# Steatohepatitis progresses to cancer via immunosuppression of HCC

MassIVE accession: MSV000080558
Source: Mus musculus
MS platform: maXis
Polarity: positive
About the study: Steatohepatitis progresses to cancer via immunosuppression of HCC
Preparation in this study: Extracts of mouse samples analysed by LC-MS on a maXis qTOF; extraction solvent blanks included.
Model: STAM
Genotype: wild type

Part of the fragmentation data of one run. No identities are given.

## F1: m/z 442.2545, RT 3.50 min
86.0988 | 20.8%; 116.0715 | 42.5%; 200.1275 | 34.9%; 211.1460 | 27.2%; 215.1392 | 59.6%; 228.1229 | 59.7%; 321.1804 | 41.7%; 327.1903 | 100.0%; 440.2949 | 21.2%; 442.2559 | 19.9%

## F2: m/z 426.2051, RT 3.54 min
86.0983 | 6.7%; 116.0711 | 12.7%; 120.0846 | 6.3%; 180.1021 | 100.0%; 181.1036 | 7.3%; 305.1871 | 36.6%; 306.1879 | 5.8%; 371.2529 | 6.8%; 424.1850 | 36.7%; 426.2029 | 10.1%

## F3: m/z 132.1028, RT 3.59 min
86.0988 | 94.9%; 87.1018 | 15.9%; 113.9490 | 6.9%; 115.0784 | 7.2%; 132.1018 | 100.0%

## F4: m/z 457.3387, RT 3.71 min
86.0992 | 66.4%; 116.0726 | 100.0%; 154.1228 | 45.5%; 182.1173 | 82.0%; 185.1637 | 52.0%; 213.1584 | 49.7%; 215.1401 | 44.0%; 245.1852 | 99.3%; 326.2436 | 55.5%; 457.3326 | 89.2%

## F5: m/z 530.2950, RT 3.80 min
120.0832 | 29.3%; 126.0238 | 28.3%; 217.1332 | 64.1%; 302.1497 | 20.0%; 360.1918 | 22.3%; 415.2381 | 23.5%; 478.2664 | 46.6%; 528.2531 | 24.3%; 528.2889 | 30.4%; 530.2953 | 100.0%

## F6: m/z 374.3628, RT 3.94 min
86.0983 | 3.9%; 165.0970 | 1.8%; 187.1439 | 2.2%; 200.2036 | 2.3%; 202.2159 | 3.8%; 354.2502 | 3.5%; 357.2415 | 2.6%; 372.2611 | 3.6%; 372.3459 | 24.3%; 374.3614 | 100.0%

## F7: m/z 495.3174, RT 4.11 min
126.0230 | 12.4%; 184.0737 | 10.7%; 184.1341 | 5.1%; 190.0909 | 4.2%; 213.1234 | 100.0%; 214.1288 | 12.8%; 312.1906 | 11.4%; 462.2672 | 10.4%; 480.2762 | 15.3%; 481.2815 | 4.5%

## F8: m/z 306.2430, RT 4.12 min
91.0570 | 7.2%; 113.0620 | 1.5%; 153.0921 | 1.6%; 208.1252 | 1.5%; 214.1810 | 12.1%; 215.1848 | 2.1%; 218.7984 | 1.7%; 273.1028 | 1.6%; 299.2104 | 1.5%; 306.2417 | 100.0%

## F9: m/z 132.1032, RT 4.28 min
86.0987 | 99.1%; 87.1023 | 13.8%; 99.0245 | 5.0%; 116.0473 | 7.0%; 132.1039 | 100.0%

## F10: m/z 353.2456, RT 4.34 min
175.1521 | 9.7%; 181.1276 | 9.3%; 199.1482 | 14.6%; 211.1478 | 14.6%; 252.1700 | 11.3%; 271.1782 | 9.7%; 317.2169 | 10.1%; 335.2305 | 15.9%; 351.2161 | 19.6%; 353.2452 | 100.0%

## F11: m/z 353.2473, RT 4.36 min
153.0933 | 13.5%; 159.1246 | 11.8%; 183.1130 | 20.8%; 209.1315 | 12.8%; 211.1506 | 19.1%; 237.1649 | 10.2%; 252.1861 | 11.5%; 334.2410 | 11.3%; 351.2195 | 18.6%; 353.2463 | 100.0%

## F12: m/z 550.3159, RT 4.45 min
326.2045 | 4.0%; 355.2660 | 3.7%; 413.2975 | 5.3%; 431.3181 | 3.7%; 527.2461 | 5.2%; 532.3110 | 4.3%; 547.2916 | 5.7%; 547.3582 | 6.0%; 548.2960 | 3.7%; 550.3153 | 100.0%

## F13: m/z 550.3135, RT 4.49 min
263.1308 | 5.5%; 326.1965 | 6.1%; 338.2582 | 5.3%; 547.2260 | 6.6%; 547.3053 | 11.3%; 547.3596 | 21.9%; 548.2881 | 12.5%; 548.3225 | 6.6%; 548.3589 | 6.9%; 550.3148 | 100.0%

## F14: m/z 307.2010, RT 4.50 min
122.0982 | 37.7%; 123.1067 | 4.4%; 164.1072 | 4.7%; 182.1169 | 100.0%; 183.1200 | 12.6%; 233.1313 | 4.6%; 247.1786 | 14.0%; 294.1259 | 4.0%; 305.1375 | 4.7%; 307.2002 | 75.1%

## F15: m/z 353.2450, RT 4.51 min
107.0411 | 16.7%; 109.1053 | 21.2%; 121.1007 | 24.9%; 125.0956 | 19.3%; 157.1015 | 25.7%; 173.1353 | 16.7%; 290.2031 | 20.4%; 335.2180 | 27.5%; 351.2170 | 33.1%; 353.2500 | 100.0%

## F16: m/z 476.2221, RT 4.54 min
116.0721 | 17.2%; 117.0377 | 71.9%; 186.0938 | 31.8%; 213.1239 | 42.2%; 214.0893 | 100.0%; 215.0937 | 9.2%; 333.1645 | 12.0%; 361.1585 | 95.8%; 363.1590 | 7.8%; 476.2226 | 38.6%

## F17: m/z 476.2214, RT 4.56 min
116.0713 | 24.3%; 117.0386 | 77.0%; 186.0963 | 14.4%; 213.1209 | 14.0%; 214.0889 | 100.0%; 215.0908 | 9.6%; 361.1596 | 79.3%; 362.1641 | 14.9%; 474.3404 | 10.7%; 476.2205 | 15.7%

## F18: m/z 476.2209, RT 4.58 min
116.0720 | 26.7%; 117.0383 | 100.0%; 136.0767 | 16.6%; 186.0966 | 20.7%; 213.1206 | 17.2%; 214.0898 | 82.5%; 279.1328 | 21.7%; 361.1599 | 72.5%; 362.1615 | 11.4%; 476.2253 | 15.5%

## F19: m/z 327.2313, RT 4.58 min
92.9366 | 16.0%; 95.0862 | 16.0%; 114.9361 | 15.7%; 159.1183 | 30.0%; 195.1352 | 19.3%; 219.1411 | 24.7%; 253.1956 | 23.0%; 293.1769 | 17.3%; 309.2187 | 17.3%; 327.2303 | 100.0%

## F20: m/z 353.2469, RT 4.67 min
117.0690 | 13.6%; 123.1179 | 14.6%; 143.0892 | 13.6%; 157.1012 | 15.0%; 159.1174 | 17.9%; 195.1448 | 12.9%; 211.1504 | 12.9%; 335.2253 | 12.2%; 351.2288 | 21.0%; 353.2459 | 100.0%

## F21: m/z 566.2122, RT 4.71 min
373.2746 | 9.3%; 427.2142 | 25.1%; 428.2172 | 13.3%; 445.2257 | 47.5%; 446.2317 | 17.5%; 463.2399 | 10.3%; 525.1818 | 15.2%; 543.1946 | 100.0%; 544.1950 | 10.9%; 545.1999 | 9.2%

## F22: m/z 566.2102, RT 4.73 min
355.2630 | 29.1%; 373.2737 | 13.6%; 409.2070 | 19.0%; 427.2164 | 39.6%; 445.2252 | 63.7%; 446.2296 | 27.0%; 525.1804 | 25.1%; 543.1941 | 100.0%; 544.1984 | 13.7%; 545.2081 | 12.5%

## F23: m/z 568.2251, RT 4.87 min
393.2124 | 22.7%; 411.2202 | 37.5%; 429.2319 | 43.5%; 430.2418 | 12.7%; 447.2440 | 29.3%; 509.1895 | 14.3%; 527.2018 | 49.4%; 528.2048 | 17.1%; 545.2089 | 100.0%; 546.2116 | 18.2%

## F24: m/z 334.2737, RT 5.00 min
91.0560 | 9.3%; 136.9023 | 2.1%; 144.0890 | 1.5%; 167.1040 | 1.5%; 185.1024 | 1.5%; 242.2133 | 25.2%; 243.2155 | 1.8%; 301.1215 | 1.5%; 317.2218 | 1.8%; 334.2728 | 100.0%

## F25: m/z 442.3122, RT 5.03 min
160.1214 | 11.4%; 335.2386 | 14.2%; 353.2487 | 56.6%; 354.2526 | 15.7%; 371.2552 | 58.5%; 372.2642 | 12.6%; 387.2475 | 15.7%; 389.2702 | 100.0%; 390.2696 | 18.6%; 425.2953 | 13.9%

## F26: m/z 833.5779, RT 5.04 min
353.2473 | 65.8%; 355.2603 | 25.5%; 371.2567 | 68.8%; 372.2628 | 23.0%; 373.2732 | 65.2%; 389.2686 | 100.0%; 390.2709 | 27.6%; 407.2776 | 44.1%; 425.2896 | 23.3%; 833.5752 | 22.3%

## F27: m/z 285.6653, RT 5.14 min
206.1169 | 44.4%; 215.1181 | 56.9%; 224.1278 | 93.7%; 233.1318 | 39.7%; 242.1375 | 94.4%; 245.1378 | 34.4%; 251.1392 | 95.7%; 260.1456 | 100.0%; 263.1497 | 35.4%; 272.1579 | 43.7%

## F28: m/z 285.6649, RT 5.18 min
184.0962 | 19.2%; 215.1206 | 62.2%; 216.1252 | 22.0%; 224.1259 | 88.2%; 233.1335 | 100.0%; 242.1354 | 65.2%; 251.1472 | 48.6%; 260.1444 | 46.6%; 271.1188 | 36.1%; 272.1573 | 68.3%

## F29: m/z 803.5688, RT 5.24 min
323.2375 | 11.6%; 341.2474 | 100.0%; 342.2509 | 26.7%; 355.2630 | 51.7%; 356.2644 | 13.7%; 359.2591 | 55.1%; 373.2712 | 58.6%; 374.2761 | 18.6%; 377.2721 | 17.6%; 803.5731 | 19.8%

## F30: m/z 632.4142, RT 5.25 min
355.2631 | 76.2%; 356.2629 | 26.1%; 373.2740 | 54.0%; 374.2757 | 22.5%; 429.2326 | 27.6%; 447.2426 | 60.2%; 465.2486 | 44.9%; 481.2495 | 33.9%; 623.4117 | 23.4%; 632.4121 | 100.0%

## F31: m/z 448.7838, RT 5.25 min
109.1065 | 21.0%; 161.1379 | 21.0%; 355.2613 | 100.0%; 410.2594 | 23.4%; 418.2516 | 36.2%; 419.7625 | 23.6%; 427.7676 | 23.1%; 429.2248 | 29.9%; 437.2699 | 47.5%; 447.2430 | 88.2%

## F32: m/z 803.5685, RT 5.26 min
341.2467 | 100.0%; 342.2513 | 41.6%; 355.2642 | 86.3%; 356.2665 | 25.8%; 359.2561 | 89.7%; 360.2604 | 29.0%; 373.2728 | 84.9%; 374.2759 | 50.6%; 391.2810 | 19.2%; 803.5630 | 18.6%

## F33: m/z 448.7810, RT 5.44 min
160.1179 | 27.1%; 355.2629 | 31.3%; 411.2253 | 21.9%; 429.2277 | 39.8%; 430.2321 | 26.1%; 437.2748 | 45.5%; 437.7750 | 22.6%; 446.2771 | 98.0%; 446.7833 | 54.5%; 447.2440 | 100.0%

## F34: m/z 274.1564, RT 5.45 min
144.0600 | 36.0%; 205.0976 | 28.5%; 215.1196 | 31.4%; 224.1275 | 97.1%; 233.1287 | 79.6%; 236.1361 | 29.1%; 242.1347 | 41.9%; 260.1468 | 37.2%; 263.1551 | 65.7%; 272.1575 | 100.0%

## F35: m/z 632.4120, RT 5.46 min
159.1168 | 7.6%; 355.2637 | 15.7%; 373.2742 | 10.9%; 391.2816 | 9.0%; 429.2266 | 13.4%; 447.2418 | 25.5%; 465.2529 | 7.7%; 605.3943 | 11.5%; 614.4072 | 10.1%; 632.4142 | 100.0%

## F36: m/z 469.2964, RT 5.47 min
355.2635 | 22.5%; 429.2290 | 23.6%; 431.2745 | 18.6%; 437.2735 | 64.6%; 437.7742 | 28.0%; 446.2797 | 100.0%; 446.7804 | 45.0%; 447.2415 | 67.4%; 448.2482 | 21.1%; 457.7902 | 20.4%

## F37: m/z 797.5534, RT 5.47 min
353.2466 | 38.9%; 354.2508 | 8.1%; 355.2624 | 19.2%; 371.2579 | 100.0%; 372.2616 | 27.8%; 373.2742 | 22.5%; 374.2771 | 7.3%; 389.2694 | 39.7%; 390.2721 | 12.8%; 391.2817 | 16.7%

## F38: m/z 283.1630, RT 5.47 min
185.1351 | 12.1%; 193.1258 | 9.9%; 197.1120 | 11.4%; 206.1140 | 24.3%; 215.1202 | 40.6%; 224.1248 | 100.0%; 233.1311 | 69.8%; 242.1369 | 28.6%; 250.1358 | 10.4%; 262.8490 | 12.1%

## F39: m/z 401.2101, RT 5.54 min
145.0629 | 16.7%; 222.1865 | 52.7%; 223.1721 | 14.3%; 262.1819 | 20.3%; 280.1720 | 45.6%; 281.1811 | 13.9%; 308.1666 | 100.0%; 309.1740 | 12.9%; 383.2013 | 30.0%; 401.2146 | 78.9%

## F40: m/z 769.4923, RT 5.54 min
137.1341 | 6.7%; 279.2321 | 100.0%; 280.2339 | 17.3%; 353.2491 | 9.2%; 355.2635 | 22.0%; 371.2592 | 10.3%; 373.2755 | 23.8%; 374.2776 | 9.7%; 391.2831 | 6.8%; 409.2963 | 9.2%

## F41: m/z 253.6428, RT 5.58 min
129.0038 | 7.6%; 157.1016 | 8.6%; 192.0474 | 8.4%; 198.1504 | 8.4%; 215.1172 | 21.3%; 224.1253 | 100.0%; 232.1221 | 18.2%; 233.1280 | 30.9%; 242.1378 | 38.2%; 251.0954 | 10.6%

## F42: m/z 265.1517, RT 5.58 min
215.1191 | 35.7%; 223.1111 | 9.7%; 224.1250 | 100.0%; 225.1249 | 14.5%; 233.1307 | 74.1%; 241.1255 | 16.0%; 242.1331 | 53.4%; 251.1409 | 16.8%; 254.1456 | 32.2%; 263.1467 | 19.3%

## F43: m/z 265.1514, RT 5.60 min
205.1016 | 10.7%; 215.1215 | 60.8%; 223.1158 | 10.8%; 224.1232 | 100.0%; 233.1307 | 40.6%; 241.1247 | 20.2%; 242.1379 | 75.3%; 251.1438 | 25.4%; 254.1465 | 51.7%; 263.1447 | 14.9%

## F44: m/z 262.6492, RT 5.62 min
161.1319 | 11.3%; 224.1236 | 100.0%; 232.1218 | 11.1%; 233.1306 | 59.8%; 240.1152 | 15.1%; 240.2269 | 10.2%; 241.1303 | 12.8%; 242.1367 | 34.5%; 251.1330 | 22.0%; 261.1247 | 14.9%

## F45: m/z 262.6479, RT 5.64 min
191.1113 | 22.6%; 215.1256 | 31.0%; 223.1169 | 69.0%; 224.1242 | 64.0%; 231.0909 | 18.8%; 233.1290 | 100.0%; 241.1029 | 22.2%; 242.1339 | 72.4%; 251.1392 | 18.8%; 261.1301 | 24.3%

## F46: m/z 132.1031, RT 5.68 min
86.0984 | 65.1%; 98.0213 | 6.4%; 113.9643 | 7.7%; 115.9641 | 3.0%; 132.1041 | 100.0%

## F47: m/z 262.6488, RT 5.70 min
145.1004 | 8.6%; 206.1133 | 34.3%; 215.1202 | 21.0%; 224.1250 | 100.0%; 232.1241 | 9.3%; 233.1288 | 20.3%; 242.1377 | 22.2%; 251.1059 | 8.9%; 251.1391 | 19.6%; 254.1446 | 12.9%

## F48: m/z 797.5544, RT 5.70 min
247.1682 | 5.0%; 353.2491 | 11.8%; 355.2640 | 35.7%; 356.2661 | 9.9%; 371.2596 | 10.0%; 373.2737 | 100.0%; 374.2780 | 19.6%; 375.2820 | 3.9%; 389.2694 | 18.5%; 391.2841 | 14.0%

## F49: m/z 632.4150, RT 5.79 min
355.2629 | 100.0%; 356.2677 | 24.2%; 373.2745 | 39.5%; 411.2211 | 15.1%; 429.2293 | 21.5%; 447.2425 | 37.3%; 465.2513 | 58.3%; 483.2627 | 14.8%; 623.4053 | 19.8%; 632.4125 | 69.9%

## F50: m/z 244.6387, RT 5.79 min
169.0713 | 8.4%; 169.1058 | 7.5%; 171.0823 | 8.0%; 191.1028 | 7.7%; 206.1133 | 20.3%; 215.1203 | 20.9%; 224.1244 | 89.0%; 233.1317 | 91.5%; 235.1252 | 9.6%; 242.1355 | 100.0%

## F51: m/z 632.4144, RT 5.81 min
355.2639 | 100.0%; 356.2674 | 26.6%; 373.2736 | 40.0%; 429.2322 | 22.5%; 447.2444 | 35.2%; 465.2541 | 54.5%; 466.2552 | 16.8%; 623.4162 | 25.4%; 623.9114 | 26.1%; 632.4150 | 85.9%

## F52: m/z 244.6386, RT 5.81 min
81.0706 | 5.0%; 169.0724 | 5.7%; 170.0760 | 6.2%; 176.0754 | 5.9%; 187.1505 | 5.0%; 196.0885 | 4.9%; 215.1197 | 15.0%; 224.1255 | 49.9%; 233.1299 | 89.6%; 242.1350 | 100.0%

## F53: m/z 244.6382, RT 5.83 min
107.0876 | 7.3%; 170.0767 | 7.9%; 179.0845 | 8.8%; 185.1310 | 6.2%; 206.1149 | 7.4%; 215.1207 | 13.9%; 224.1264 | 45.4%; 233.1308 | 79.4%; 237.0817 | 6.1%; 242.1347 | 100.0%

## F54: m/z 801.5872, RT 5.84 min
245.1532 | 2.9%; 337.2530 | 3.7%; 355.2634 | 87.0%; 356.2662 | 23.4%; 357.2746 | 5.0%; 373.2736 | 100.0%; 374.2770 | 24.7%; 375.2827 | 3.7%; 391.2846 | 19.5%; 392.2870 | 6.8%

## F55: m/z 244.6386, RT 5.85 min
145.1028 | 9.0%; 169.0710 | 7.8%; 199.1437 | 6.4%; 215.1242 | 9.5%; 224.1244 | 70.5%; 233.0885 | 7.0%; 233.1304 | 100.0%; 234.1243 | 7.3%; 242.1347 | 80.2%; 243.1136 | 6.9%

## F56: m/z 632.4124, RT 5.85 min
355.2632 | 100.0%; 356.2665 | 34.7%; 373.2737 | 46.3%; 411.2213 | 17.0%; 429.2308 | 24.0%; 447.2461 | 29.6%; 465.2528 | 61.0%; 623.4039 | 25.3%; 623.9141 | 21.4%; 632.4122 | 66.4%

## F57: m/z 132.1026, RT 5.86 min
86.0993 | 100.0%; 132.1032 | 97.2%

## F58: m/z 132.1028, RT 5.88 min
86.0985 | 97.8%; 87.1021 | 15.2%; 98.0179 | 5.6%; 115.0544 | 4.6%; 132.1037 | 100.0%

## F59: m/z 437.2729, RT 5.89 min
107.0877 | 17.5%; 159.1186 | 31.2%; 227.1778 | 18.8%; 355.2628 | 100.0%; 409.1798 | 25.6%; 412.2249 | 19.1%; 427.1850 | 27.5%; 429.2359 | 16.9%; 434.2868 | 20.6%; 435.3212 | 21.3%

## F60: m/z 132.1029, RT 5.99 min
86.0979 | 100.0%; 87.1057 | 5.2%; 103.1010 | 4.6%; 132.1032 | 97.2%

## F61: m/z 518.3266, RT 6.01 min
395.2232 | 5.3%; 413.2357 | 7.2%; 431.2493 | 12.1%; 432.2515 | 4.9%; 449.2590 | 18.1%; 467.2668 | 21.4%; 468.2691 | 4.5%; 477.2518 | 5.0%; 495.2637 | 16.8%; 518.3270 | 100.0%

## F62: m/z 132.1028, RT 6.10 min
86.0988 | 30.9%; 87.1037 | 6.8%; 122.0120 | 3.0%; 132.1022 | 100.0%

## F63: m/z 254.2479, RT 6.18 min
131.0011 | 50.8%; 205.0473 | 57.1%; 213.1412 | 77.8%; 215.1212 | 55.5%; 223.0826 | 52.4%; 224.1238 | 84.2%; 239.1509 | 52.4%; 241.1313 | 93.7%; 242.2318 | 54.0%; 245.1364 | 100.0%

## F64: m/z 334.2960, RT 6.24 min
83.0872 | 10.3%; 109.1020 | 10.5%; 199.9315 | 11.4%; 233.0479 | 11.4%; 245.1985 | 15.4%; 293.6822 | 15.4%; 316.2816 | 12.2%; 317.2383 | 12.7%; 318.2169 | 11.9%; 334.2933 | 100.0%

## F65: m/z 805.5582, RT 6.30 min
355.2661 | 8.5%; 357.2751 | 13.4%; 358.2823 | 6.4%; 373.2790 | 8.1%; 391.2827 | 5.9%; 413.2660 | 39.4%; 414.2714 | 10.8%; 415.2802 | 100.0%; 416.2837 | 17.1%; 805.5552 | 6.7%

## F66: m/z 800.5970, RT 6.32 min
355.2633 | 86.4%; 357.2776 | 42.7%; 373.2738 | 63.0%; 374.2768 | 27.1%; 391.2847 | 86.0%; 408.3101 | 68.9%; 409.3103 | 30.7%; 410.3265 | 27.7%; 413.2665 | 100.0%; 415.2804 | 48.2%

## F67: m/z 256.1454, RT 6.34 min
109.1026 | 11.9%; 205.1196 | 16.2%; 206.1123 | 19.2%; 215.1221 | 35.2%; 224.1237 | 100.0%; 225.1307 | 20.5%; 233.1325 | 46.8%; 237.1430 | 18.0%; 245.1411 | 11.4%; 254.1444 | 40.9%

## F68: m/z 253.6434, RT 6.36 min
83.0894 | 22.8%; 124.0502 | 19.5%; 169.0653 | 19.5%; 185.0981 | 18.1%; 210.1284 | 17.7%; 215.1177 | 27.0%; 224.1251 | 100.0%; 224.8237 | 19.1%; 230.1178 | 16.3%; 233.1354 | 60.4%

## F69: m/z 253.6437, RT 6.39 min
105.0725 | 17.8%; 133.1059 | 14.8%; 183.0897 | 15.6%; 184.0975 | 13.9%; 203.1022 | 13.9%; 206.1134 | 17.4%; 215.1147 | 36.5%; 224.1267 | 100.0%; 226.8235 | 13.5%; 233.1270 | 24.8%

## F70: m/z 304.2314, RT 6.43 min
83.0882 | 26.5%; 95.0894 | 14.3%; 204.0707 | 14.8%; 231.0933 | 16.1%; 251.1878 | 14.8%; 268.2678 | 13.9%; 287.1750 | 22.2%; 287.2043 | 100.0%; 288.2105 | 35.6%; 304.2306 | 27.8%

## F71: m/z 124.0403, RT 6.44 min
78.0368 | 4.3%; 80.0384 | 3.4%; 90.9456 | 3.8%; 124.0404 | 100.0%

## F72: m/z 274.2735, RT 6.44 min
109.1030 | 16.6%; 135.1210 | 9.7%; 197.1046 | 18.7%; 224.1223 | 17.5%; 226.2512 | 21.8%; 236.1360 | 12.1%; 245.1417 | 45.0%; 249.0976 | 10.0%; 256.2650 | 40.5%; 274.2722 | 100.0%

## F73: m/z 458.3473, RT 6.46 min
85.0306 | 8.0%; 133.1015 | 5.5%; 149.1002 | 4.9%; 282.2791 | 5.6%; 353.2750 | 6.1%; 410.7628 | 5.3%; 415.2813 | 8.4%; 441.3255 | 5.5%; 447.2523 | 10.6%; 458.3451 | 100.0%

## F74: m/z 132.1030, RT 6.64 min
86.0982 | 70.8%; 87.1010 | 5.7%; 99.0217 | 3.4%; 132.1029 | 100.0%

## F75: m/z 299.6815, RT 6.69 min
224.1220 | 33.1%; 238.8560 | 30.8%; 256.1525 | 82.9%; 257.1520 | 33.7%; 265.1579 | 100.0%; 268.1677 | 32.0%; 274.1619 | 36.1%; 277.1669 | 30.8%; 280.2645 | 79.9%; 282.2787 | 45.6%

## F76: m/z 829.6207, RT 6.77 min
318.3022 | 17.4%; 337.2520 | 17.6%; 355.2624 | 16.8%; 357.2786 | 98.1%; 358.2820 | 17.4%; 383.2947 | 57.3%; 384.2993 | 15.0%; 401.3055 | 100.0%; 402.3095 | 25.7%; 419.3153 | 29.8%

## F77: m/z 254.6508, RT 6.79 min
81.0737 | 18.8%; 93.0727 | 27.7%; 156.0501 | 16.9%; 214.0376 | 18.8%; 216.1286 | 50.2%; 225.1345 | 100.0%; 234.0998 | 15.5%; 234.1394 | 57.8%; 243.1433 | 38.0%; 245.8488 | 15.5%

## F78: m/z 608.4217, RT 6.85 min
357.2785 | 93.0%; 358.2834 | 32.6%; 395.2266 | 15.9%; 413.2393 | 29.0%; 431.2458 | 44.4%; 449.2574 | 64.6%; 450.2625 | 15.6%; 467.2705 | 21.4%; 599.4139 | 14.6%; 608.4204 | 100.0%

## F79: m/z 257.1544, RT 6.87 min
109.1028 | 22.6%; 171.0853 | 18.1%; 184.0945 | 15.8%; 207.1203 | 14.6%; 225.1348 | 100.0%; 233.1303 | 14.9%; 234.1367 | 91.4%; 237.1423 | 22.5%; 246.1502 | 35.9%; 255.1572 | 14.7%

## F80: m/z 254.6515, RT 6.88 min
157.0184 | 11.3%; 157.0729 | 11.5%; 177.0856 | 16.4%; 184.0952 | 18.2%; 197.1026 | 11.8%; 206.1113 | 13.3%; 225.1331 | 85.8%; 233.1345 | 12.0%; 234.1374 | 100.0%; 246.1454 | 16.6%

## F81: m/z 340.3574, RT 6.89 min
175.1535 | 1.0%; 186.2228 | 3.7%; 200.2008 | 1.3%; 213.1649 | 1.7%; 227.1802 | 1.6%; 265.1918 | 1.2%; 267.1592 | 0.9%; 321.2581 | 7.0%; 322.2582 | 1.2%; 340.3575 | 100.0%

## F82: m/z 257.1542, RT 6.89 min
93.0722 | 10.6%; 178.0966 | 11.9%; 197.0989 | 13.1%; 216.1276 | 18.2%; 225.1340 | 76.2%; 233.1312 | 11.9%; 234.1384 | 100.0%; 237.1411 | 24.0%; 243.1380 | 20.3%; 246.1481 | 90.5%

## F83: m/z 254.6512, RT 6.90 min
107.0880 | 14.9%; 152.0673 | 10.4%; 197.1030 | 13.1%; 207.1212 | 11.2%; 216.1234 | 23.4%; 225.1340 | 81.5%; 233.1382 | 11.7%; 234.1385 | 100.0%; 243.1429 | 49.3%; 246.1512 | 25.2%

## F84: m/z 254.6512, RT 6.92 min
81.0717 | 11.5%; 109.1022 | 17.2%; 130.0468 | 14.1%; 170.0788 | 20.0%; 197.1027 | 24.7%; 216.1273 | 47.5%; 225.1316 | 100.0%; 233.1354 | 13.4%; 234.1388 | 84.2%; 243.1464 | 21.6%

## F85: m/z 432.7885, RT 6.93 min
357.2784 | 100.0%; 358.2841 | 30.8%; 403.2680 | 29.9%; 412.2729 | 92.0%; 412.7769 | 25.6%; 413.2353 | 53.6%; 421.2790 | 88.7%; 421.7820 | 21.9%; 422.2809 | 18.8%; 431.2463 | 74.8%

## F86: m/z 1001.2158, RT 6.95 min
357.2783 | 100.0%; 358.2792 | 18.1%; 449.2574 | 25.2%; 608.4234 | 92.0%; 608.9243 | 79.2%; 609.4229 | 37.1%; 804.5664 | 40.2%; 805.0704 | 40.9%; 823.5385 | 34.6%; 824.5497 | 21.0%

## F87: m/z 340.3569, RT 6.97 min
135.1162 | 2.1%; 173.1338 | 2.4%; 186.2225 | 2.4%; 187.1464 | 1.6%; 200.2016 | 3.1%; 227.1825 | 1.6%; 321.2575 | 8.2%; 322.2634 | 2.0%; 338.2584 | 1.5%; 340.3575 | 100.0%

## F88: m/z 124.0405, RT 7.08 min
96.0464 | 8.1%; 118.0350 | 6.6%; 124.0388 | 100.0%

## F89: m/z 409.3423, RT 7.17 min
84.0824 | 22.5%; 95.0868 | 15.3%; 138.0220 | 18.4%; 161.1003 | 15.0%; 189.1233 | 19.3%; 339.2669 | 15.0%; 373.2750 | 22.8%; 391.2851 | 17.0%; 407.2717 | 32.9%; 409.3455 | 100.0%

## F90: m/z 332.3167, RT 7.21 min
177.1275 | 8.3%; 205.1401 | 8.8%; 254.9861 | 7.4%; 262.1442 | 10.2%; 281.1400 | 8.8%; 296.2951 | 25.6%; 308.6886 | 12.0%; 314.2773 | 9.2%; 317.3140 | 8.5%; 332.3142 | 100.0%

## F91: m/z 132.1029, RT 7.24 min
86.0983 | 100.0%; 87.1003 | 7.2%; 90.0547 | 3.3%; 132.1021 | 85.6%

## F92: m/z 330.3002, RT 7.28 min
125.0965 | 7.4%; 219.2167 | 5.9%; 282.1736 | 6.4%; 283.2782 | 6.8%; 300.2840 | 8.2%; 312.2900 | 8.5%; 314.3119 | 7.5%; 315.2139 | 5.8%; 315.2361 | 7.9%; 330.2968 | 100.0%

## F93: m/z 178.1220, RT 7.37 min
119.0484 | 27.7%; 144.9566 | 9.8%; 149.0200 | 21.0%; 178.1213 | 100.0%

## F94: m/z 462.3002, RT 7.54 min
95.0854 | 22.5%; 117.0759 | 23.8%; 149.0934 | 25.4%; 189.1277 | 21.3%; 290.2863 | 49.2%; 442.3230 | 24.2%; 459.2921 | 25.4%; 460.2988 | 29.9%; 460.3417 | 49.2%; 462.3031 | 100.0%

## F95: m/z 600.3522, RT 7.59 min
122.0616 | 21.8%; 152.0737 | 32.9%; 188.0929 | 48.8%; 220.0384 | 26.1%; 276.0565 | 19.0%; 516.3053 | 88.8%; 517.3132 | 30.6%; 564.3370 | 47.8%; 582.3406 | 29.0%; 600.3498 | 100.0%

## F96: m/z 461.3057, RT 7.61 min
149.0971 | 14.6%; 162.0217 | 69.0%; 223.1676 | 29.4%; 265.2522 | 68.6%; 358.2743 | 22.8%; 445.2805 | 15.1%; 459.2347 | 31.4%; 459.2697 | 21.0%; 459.3098 | 15.6%; 461.3064 | 100.0%

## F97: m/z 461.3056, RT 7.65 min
116.0173 | 31.5%; 149.0977 | 17.9%; 162.0201 | 84.1%; 265.2603 | 26.8%; 442.3134 | 27.1%; 444.2774 | 37.6%; 458.2412 | 19.4%; 459.3108 | 25.9%; 459.3425 | 22.6%; 461.3076 | 100.0%

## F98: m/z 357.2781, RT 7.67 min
109.1015 | 11.9%; 119.0875 | 14.9%; 135.1169 | 18.0%; 145.0980 | 13.2%; 147.1163 | 13.2%; 175.1553 | 19.3%; 257.2302 | 17.8%; 309.1886 | 13.6%; 355.2602 | 17.8%; 357.2761 | 100.0%

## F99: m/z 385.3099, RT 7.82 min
83.0879 | 10.4%; 95.0888 | 17.7%; 147.1197 | 16.3%; 149.1317 | 11.2%; 161.1348 | 9.9%; 163.1103 | 10.6%; 338.3068 | 25.5%; 368.3158 | 9.7%; 383.2827 | 14.7%; 385.3072 | 100.0%

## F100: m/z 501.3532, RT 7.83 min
231.1766 | 2.9%; 266.2694 | 2.4%; 304.1537 | 2.9%; 459.2535 | 2.4%; 498.3290 | 4.0%; 498.3761 | 5.8%; 498.4205 | 5.3%; 499.2943 | 3.8%; 499.3730 | 9.8%; 501.3539 | 100.0%
